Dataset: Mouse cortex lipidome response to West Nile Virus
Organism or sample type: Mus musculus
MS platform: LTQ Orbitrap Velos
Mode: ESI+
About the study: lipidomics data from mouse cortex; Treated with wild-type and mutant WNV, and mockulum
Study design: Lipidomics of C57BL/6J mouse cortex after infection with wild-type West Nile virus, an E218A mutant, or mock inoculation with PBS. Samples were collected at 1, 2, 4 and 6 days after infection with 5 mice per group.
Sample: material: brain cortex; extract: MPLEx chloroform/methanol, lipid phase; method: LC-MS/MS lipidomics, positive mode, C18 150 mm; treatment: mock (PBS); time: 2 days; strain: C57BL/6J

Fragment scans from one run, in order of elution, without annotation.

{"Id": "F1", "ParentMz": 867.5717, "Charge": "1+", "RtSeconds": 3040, "moz": [246.147,314.320,421.212,447.162,469.860,591.587,681.760,683.473,685.511,686.401,708.888,770.680,781.919,809.354], "rel_int": [15,9,6,3,3,4,10,17,100,21,3,6,4,64]}

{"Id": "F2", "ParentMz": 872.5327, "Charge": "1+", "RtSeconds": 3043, "moz": [120.966,124.037,222.013,443.252,487.220,651.533,673.515], "rel_int": [20,7,100,2,2,10,22]}

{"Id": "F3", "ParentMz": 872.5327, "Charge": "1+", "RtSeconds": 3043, "moz": [221.895,588.343,651.514,673.544,674.174,735.551,771.456,772.521,785.540], "rel_int": [71,4,15,66,3,2,100,5,2]}

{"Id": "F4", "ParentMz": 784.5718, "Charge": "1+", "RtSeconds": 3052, "moz": [165.983,183.992,185.023,186.091,498.551,503.208,546.535,599.632,643.590,670.581,687.694,728.631,766.616], "rel_int": [5,100,34,11,2,3,3,4,2,4,4,3,3]}

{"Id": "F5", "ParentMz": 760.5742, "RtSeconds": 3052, "moz": [184.002,186.121,280.936,395.447,420.175,495.345,630.311,646.093,652.552,662.710,673.648,674.626,676.715,691.514,717.526], "rel_int": [100,2,2,4,7,6,9,13,8,9,15,5,4,7,13]}

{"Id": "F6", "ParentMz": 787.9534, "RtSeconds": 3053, "moz": [184.060,293.290,311.253,352.327,504.379,522.309,603.526,628.631,646.603,647.635,648.858,649.634,650.578,651.651,689.884,690.619,744.637,770.548,771.400], "rel_int": [3,6,18,2,5,3,100,5,3,44,2,3,15,43,4,33,4,5,4]}

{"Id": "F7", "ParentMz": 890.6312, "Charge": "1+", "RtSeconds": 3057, "moz": [241.100,551.163,692.436,703.731,705.644,706.792,707.424,708.336,819.945,830.379,831.542,832.667,858.550], "rel_int": [2,2,3,2,3,11,100,23,4,3,43,2,4]}

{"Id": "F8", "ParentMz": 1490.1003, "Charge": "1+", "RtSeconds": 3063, "moz": [707.692,732.630,733.663,746.724,758.600,760.143,772.613,782.508,783.476,843.767,856.919,882.468,915.685,942.531,1307.058,1424.741,1431.101], "rel_int": [2,100,9,22,75,4,14,3,3,5,6,3,5,4,4,3,4]}

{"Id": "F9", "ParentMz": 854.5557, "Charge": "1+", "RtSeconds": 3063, "moz": [146.981,184.073,467.252,513.237,649.518,671.499,672.510,795.491], "rel_int": [43,3,2,4,17,100,2,11]}

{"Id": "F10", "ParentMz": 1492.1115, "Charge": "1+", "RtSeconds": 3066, "moz": [732.572,733.680,734.603,746.674,747.711,748.688,758.649,759.660,760.616,772.649,773.683,774.783,830.727,844.921,915.661,916.835,941.977,942.801,1432.082,1473.995], "rel_int": [76,100,14,12,11,4,90,98,15,12,13,3,2,5,7,4,3,5,7,2]}

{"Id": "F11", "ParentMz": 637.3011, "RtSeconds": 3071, "moz": [165.016,190.992,264.298,269.125,539.431,581.335], "rel_int": [13,14,21,22,62,100]}

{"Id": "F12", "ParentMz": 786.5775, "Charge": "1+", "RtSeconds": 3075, "moz": [125.000,184.073,185.077,186.077,187.081], "rel_int": [4,100,40,42,9]}

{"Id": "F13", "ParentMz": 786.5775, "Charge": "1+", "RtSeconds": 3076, "moz": [183.970,185.084,186.069,309.170,341.952,529.647,530.359,688.866], "rel_int": [100,42,75,3,2,5,6,6]}

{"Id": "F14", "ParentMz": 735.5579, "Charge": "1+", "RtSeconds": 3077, "moz": [125.000,184.073,185.077,186.077,187.081], "rel_int": [4,100,33,23,3]}

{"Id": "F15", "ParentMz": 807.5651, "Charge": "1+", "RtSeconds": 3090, "moz": [184.065,497.475,622.690,623.480,624.681,651.518,747.688,748.573,749.318], "rel_int": [16,11,28,3,15,6,39,100,27]}

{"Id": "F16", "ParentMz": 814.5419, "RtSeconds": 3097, "moz": [233.030,339.065,355.329,363.385,376.351,558.703,575.624,629.614,673.580,674.376,689.448,716.542,796.592], "rel_int": [6,4,3,9,11,6,5,61,100,11,9,55,11]}

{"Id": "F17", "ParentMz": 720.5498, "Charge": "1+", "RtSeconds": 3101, "moz": [183.945,189.101,329.364,483.165,597.509,676.773], "rel_int": [100,15,7,8,78,4]}

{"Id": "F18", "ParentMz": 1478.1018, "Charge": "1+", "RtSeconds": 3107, "moz": [720.595,721.590,734.618,758.664,772.544,791.765,843.719,844.539,904.027,1419.161], "rel_int": [97,5,14,100,18,3,2,11,4,8]}

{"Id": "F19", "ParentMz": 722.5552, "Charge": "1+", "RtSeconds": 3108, "moz": [184.050,184.986,186.159,292.912,362.301,403.348,465.343,466.381,576.722,597.421,598.444,599.380,624.601,625.676,648.698,652.336,679.598,700.778], "rel_int": [100,45,4,3,18,7,6,10,5,4,62,14,14,11,8,3,4,5]}

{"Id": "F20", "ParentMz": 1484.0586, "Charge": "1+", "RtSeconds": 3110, "moz": [511.296,676.780,720.667,721.593,723.585,724.680,736.509,737.742,758.566,760.792,761.537,762.799,764.828,808.309,856.547,904.691,945.945,1016.816,1364.293,1477.637], "rel_int": [6,8,100,30,11,7,5,3,4,19,7,11,7,7,4,6,4,11,4,3]}

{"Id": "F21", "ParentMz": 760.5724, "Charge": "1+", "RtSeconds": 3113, "moz": [125.000,184.073,185.076,186.077], "rel_int": [3,100,22,10]}

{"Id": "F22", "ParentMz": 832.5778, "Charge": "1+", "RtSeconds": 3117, "moz": [184.037,492.331,504.576,627.509,649.619,650.260,734.792,772.767,773.604], "rel_int": [85,2,2,3,16,3,3,8,100]}

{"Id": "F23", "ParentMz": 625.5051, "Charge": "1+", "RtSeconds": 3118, "moz": [143.093,145.035,155.068,157.008,159.051,169.037,170.021,171.062,173.045,183.060,185.068,199.099,211.082,239.136,240.157,241.171,313.209,314.236,315.235,368.285,369.252,625.503], "rel_int": [11,12,10,11,12,13,11,14,10,10,13,11,10,17,17,10,63,100,42,15,10,51]}

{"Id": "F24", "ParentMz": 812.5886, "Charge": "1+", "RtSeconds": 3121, "moz": [124.999,184.073,185.076,186.077,187.080], "rel_int": [6,100,37,38,7]}

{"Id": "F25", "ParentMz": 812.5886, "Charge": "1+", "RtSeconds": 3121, "moz": [184.024,185.091,186.114,187.056,627.660,671.631,714.490,769.558,794.728], "rel_int": [100,36,42,10,52,5,8,4,9]}

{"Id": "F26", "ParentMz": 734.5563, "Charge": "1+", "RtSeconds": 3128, "moz": [184.049,185.098,186.088,187.198,385.467,450.535,494.423,641.280,716.578], "rel_int": [100,17,9,2,7,10,8,5,3]}

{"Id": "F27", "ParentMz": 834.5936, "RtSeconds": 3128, "moz": [183.977,184.913,396.132,522.442,550.305,551.274,569.500,570.337,627.600,649.462,652.845,736.555,747.569,775.574,816.737,825.645], "rel_int": [100,3,3,3,3,2,2,6,3,14,4,10,3,12,2,3]}

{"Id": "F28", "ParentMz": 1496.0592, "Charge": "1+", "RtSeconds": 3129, "moz": [702.642,732.641,733.725,760.689,762.655,763.715,764.477,776.888,806.849,808.637,920.145,1148.102,1207.803,1215.530,1329.107,1477.965], "rel_int": [18,100,28,14,13,17,19,20,16,7,22,4,5,7,25,24]}

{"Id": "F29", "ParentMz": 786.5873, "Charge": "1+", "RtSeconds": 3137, "moz": [183.955,185.018,186.067,645.555,663.608,743.534], "rel_int": [100,28,11,34,5,56]}

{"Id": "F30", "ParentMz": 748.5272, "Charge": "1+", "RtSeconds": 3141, "moz": [184.002,184.990,361.270,388.244,484.391,607.517,730.559], "rel_int": [20,4,25,100,2,11,15]}

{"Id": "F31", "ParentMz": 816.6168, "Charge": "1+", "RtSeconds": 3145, "moz": [183.985,238.978,337.982,393.288,631.570,662.663,675.634,679.626,693.759,715.581,718.638,724.743,729.542,757.530,772.592,773.661,774.733,798.780], "rel_int": [55,15,2,8,7,14,100,13,4,5,88,20,11,28,48,55,15,17]}

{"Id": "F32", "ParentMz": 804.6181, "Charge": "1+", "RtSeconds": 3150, "moz": [91.866,146.981,184.073,198.087,207.888,221.068,274.244,462.934,471.136,488.400,502.090,564.084,575.455,587.858,599.506,621.483,653.771,691.973,729.378,745.472], "rel_int": [6,51,97,9,5,23,5,6,6,5,6,6,6,6,15,100,6,6,6,8]}

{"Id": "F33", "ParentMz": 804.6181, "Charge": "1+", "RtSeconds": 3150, "moz": [314.290,340.335,562.524,649.505,706.495,720.350,745.665,761.621,786.727,804.630], "rel_int": [3,6,3,2,7,7,24,1,2,100]}

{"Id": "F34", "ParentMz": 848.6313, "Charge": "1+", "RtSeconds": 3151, "moz": [183.985,206.123,359.114,408.885,608.623,623.772,627.527,651.838,662.586,698.557,707.478,729.628,750.817,761.334,790.654,792.662,805.635], "rel_int": [30,17,21,13,52,72,100,16,45,46,57,77,66,41,31,48,30]}

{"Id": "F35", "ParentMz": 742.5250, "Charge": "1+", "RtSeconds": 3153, "moz": [184.037,266.262,502.332,599.538,600.569,601.502,643.693,644.621,683.509,723.646,724.757], "rel_int": [4,2,2,8,19,100,4,3,6,12,4]}

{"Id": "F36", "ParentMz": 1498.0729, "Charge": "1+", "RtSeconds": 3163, "moz": [692.633,740.453,751.648,764.628,782.968,791.856,800.904,806.673,817.821,860.036,1013.538,1067.067,1304.553,1411.997,1470.728,1481.020], "rel_int": [33,10,8,21,39,23,10,38,18,21,9,6,9,25,100,21]}

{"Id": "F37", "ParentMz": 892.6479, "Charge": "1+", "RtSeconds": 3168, "moz": [340.029,353.322,458.157,508.368,647.331,651.145,707.397,709.594,761.465,833.443,834.572,874.524], "rel_int": [26,83,59,97,29,40,24,39,13,83,100,57]}

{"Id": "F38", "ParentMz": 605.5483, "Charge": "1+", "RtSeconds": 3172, "moz": [135.049,137.041,149.076,151.109,163.166,165.071,177.170,179.133,247.136,248.190,249.160,265.181,266.222,267.218,293.305,303.189,321.212,322.245,323.308,531.412,549.525,587.611], "rel_int": [6,4,7,5,3,4,3,4,21,2,6,100,11,35,6,3,31,3,4,22,6,4]}

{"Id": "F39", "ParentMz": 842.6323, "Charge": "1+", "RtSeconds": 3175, "moz": [183.907,341.024,502.482,608.799,629.715,655.570,656.717,657.670,659.660,684.712,701.556,726.375,742.686,744.759,755.685,783.631,784.624], "rel_int": [2,4,5,3,5,11,15,100,6,4,29,3,2,13,5,85,17]}

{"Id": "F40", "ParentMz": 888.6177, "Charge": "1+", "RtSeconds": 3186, "moz": [95.085,106.849,146.981,177.865,184.073,206.967,207.794,262.052,262.084,265.011,283.018,284.021,350.141,452.868,514.121,580.350,606.551,623.494,655.067,692.060,717.882,862.242], "rel_int": [4,4,7,4,12,4,4,5,20,4,100,15,3,4,4,4,15,13,4,4,4,4]}

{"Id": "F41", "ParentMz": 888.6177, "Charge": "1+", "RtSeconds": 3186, "moz": [262.797,282.051,283.036,436.468,512.662,527.736,557.324,564.758,592.600,603.307,605.996,606.773,607.594,628.838,747.517,771.593,790.686,802.611,828.942,844.403,845.617,860.778], "rel_int": [10,17,100,11,15,9,13,17,15,22,31,15,7,34,15,9,8,18,27,12,15,29]}

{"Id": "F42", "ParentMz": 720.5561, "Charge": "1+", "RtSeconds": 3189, "moz": [184.016,184.951,186.042,307.135,451.350,577.424,579.651], "rel_int": [100,20,10,2,3,3,47]}

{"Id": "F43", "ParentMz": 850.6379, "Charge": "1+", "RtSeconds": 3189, "moz": [175.041,218.023,225.007,226.168,227.140,270.006,339.182,355.351,441.371,529.611,568.591,665.550,682.366,730.434,792.699,796.829,805.783,807.657,808.470,832.795], "rel_int": [12,17,20,21,8,41,8,17,25,12,19,100,25,19,53,21,17,26,10,61]}

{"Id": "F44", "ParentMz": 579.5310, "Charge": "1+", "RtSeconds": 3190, "moz": [123.075,137.133,165.111,166.140,179.115,221.271,239.239,240.245,249.303,257.204,267.271,296.232,327.043,339.930,494.364,507.509,534.524,561.610,579.529], "rel_int": [2,4,3,1,1,2,19,1,3,1,13,1,1,1,1,1,1,1,100]}

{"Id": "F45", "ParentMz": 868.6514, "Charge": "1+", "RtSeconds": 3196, "moz": [223.037,236.163,239.963,302.273,431.160,524.808,567.643,602.534,603.696,630.712,635.783,682.510,683.563,725.501,726.562,727.626,746.244,766.574,770.799,809.594,825.490,850.673], "rel_int": [3,4,4,5,4,4,3,4,4,5,4,6,5,6,11,100,4,5,12,11,10,9]}

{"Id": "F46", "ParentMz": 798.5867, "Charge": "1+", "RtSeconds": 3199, "moz": [183.993,184.993,185.984], "rel_int": [100,27,12]}

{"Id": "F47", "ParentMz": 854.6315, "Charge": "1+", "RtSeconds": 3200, "moz": [411.203,570.410,612.640,627.815,648.549,720.137,728.582,774.692,793.897,795.475,811.427,815.834,829.325,835.815,836.674,841.665], "rel_int": [11,6,11,9,43,17,10,30,38,16,53,30,35,53,100,18]}

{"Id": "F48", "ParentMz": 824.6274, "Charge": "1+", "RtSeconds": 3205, "moz": [100.891,110.146,125.000,133.878,159.090,184.073,185.076,198.089,329.696,522.833,676.246,750.489], "rel_int": [3,4,6,3,4,100,11,14,4,4,4,5]}

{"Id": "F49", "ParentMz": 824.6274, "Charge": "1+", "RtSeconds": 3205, "moz": [183.951,198.058,477.256,510.548,600.053,644.876,652.800,683.340,766.592,781.101,794.730,806.766], "rel_int": [59,37,49,13,27,33,21,22,41,100,33,49]}

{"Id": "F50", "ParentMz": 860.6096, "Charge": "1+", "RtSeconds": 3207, "moz": [183.976,208.007,574.365,675.657,677.504,762.763,773.521], "rel_int": [100,4,2,12,4,3,11]}

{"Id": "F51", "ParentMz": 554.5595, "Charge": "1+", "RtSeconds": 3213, "moz": [284.065,341.414,487.814,490.343,495.401,498.128,536.557,537.786], "rel_int": [12,39,21,27,24,100,67,12]}

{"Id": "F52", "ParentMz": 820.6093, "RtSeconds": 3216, "moz": [184.076,185.192,186.076,385.429,638.425,669.236,679.667,722.764,749.852,760.501,761.582,784.819,802.658], "rel_int": [100,27,12,36,2,2,17,10,6,19,35,9,28]}

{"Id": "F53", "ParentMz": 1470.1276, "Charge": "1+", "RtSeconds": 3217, "moz": [734.673,735.579,736.547,748.602,749.615,750.614,917.655,918.668,1410.093,1411.125], "rel_int": [79,100,23,12,15,4,4,6,4,2]}

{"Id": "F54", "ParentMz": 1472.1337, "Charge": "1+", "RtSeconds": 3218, "moz": [98.984,125.000,184.073,185.076,186.077], "rel_int": [4,10,100,22,12]}

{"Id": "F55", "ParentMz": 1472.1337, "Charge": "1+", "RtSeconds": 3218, "moz": [734.621,735.630,736.620,737.627,738.500,748.589,749.739,750.730,751.674,752.631,918.615,919.834,920.687,921.648,1412.342], "rel_int": [41,100,93,87,23,3,19,21,18,2,3,2,3,5,6]}

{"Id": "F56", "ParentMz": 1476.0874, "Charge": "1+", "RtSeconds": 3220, "moz": [552.700,734.685,735.720,736.706,737.655,738.630,739.721,740.754,742.627,743.468,748.564,750.873,751.818,753.899,755.696,756.908,921.648,922.998,923.687,926.483,1469.350,1470.151], "rel_int": [5,100,21,9,24,22,23,13,91,4,30,5,4,5,5,10,7,5,5,6,4,7]}

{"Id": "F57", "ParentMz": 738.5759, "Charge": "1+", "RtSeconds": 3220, "moz": [124.999,184.073,185.076,186.077,187.080], "rel_int": [4,100,41,46,10]}

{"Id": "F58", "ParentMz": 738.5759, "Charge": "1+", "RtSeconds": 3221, "moz": [183.994,184.997,186.058,187.015], "rel_int": [100,58,37,18]}

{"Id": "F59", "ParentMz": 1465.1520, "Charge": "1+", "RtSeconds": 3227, "moz": [483.229,731.561,733.656,734.368,748.894,816.657,889.323,917.891], "rel_int": [4,100,12,74,20,17,6,38]}

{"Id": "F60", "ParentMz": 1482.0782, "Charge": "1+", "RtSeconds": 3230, "moz": [734.633,735.657,736.587,737.803,744.827,745.511,746.588,747.709,748.633,749.678,750.530,751.708,760.667,814.597,920.774,932.475,985.594,1112.806,1113.515,1114.842,1465.941,1469.253], "rel_int": [100,20,20,8,11,4,54,32,65,9,8,16,26,7,10,4,19,5,16,33,5,5]}

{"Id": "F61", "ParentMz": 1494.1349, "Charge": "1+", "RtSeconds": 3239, "moz": [731.652,732.720,734.549,748.535,760.586,761.573,762.574,774.573,917.712,943.646,944.616,945.693,1435.167], "rel_int": [2,3,91,15,100,7,3,16,5,8,7,4,6]}

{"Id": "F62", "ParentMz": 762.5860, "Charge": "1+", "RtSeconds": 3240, "moz": [183.965,184.984,186.044,352.247,524.360,745.095], "rel_int": [100,42,12,2,14,2]}

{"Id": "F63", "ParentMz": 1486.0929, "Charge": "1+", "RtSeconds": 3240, "moz": [570.659,571.734,694.659,695.868,696.565,735.625,737.835,753.537,754.694,755.312,1118.524,1463.384,1466.676,1469.085], "rel_int": [19,17,11,77,30,17,9,72,100,5,27,22,16,19]}
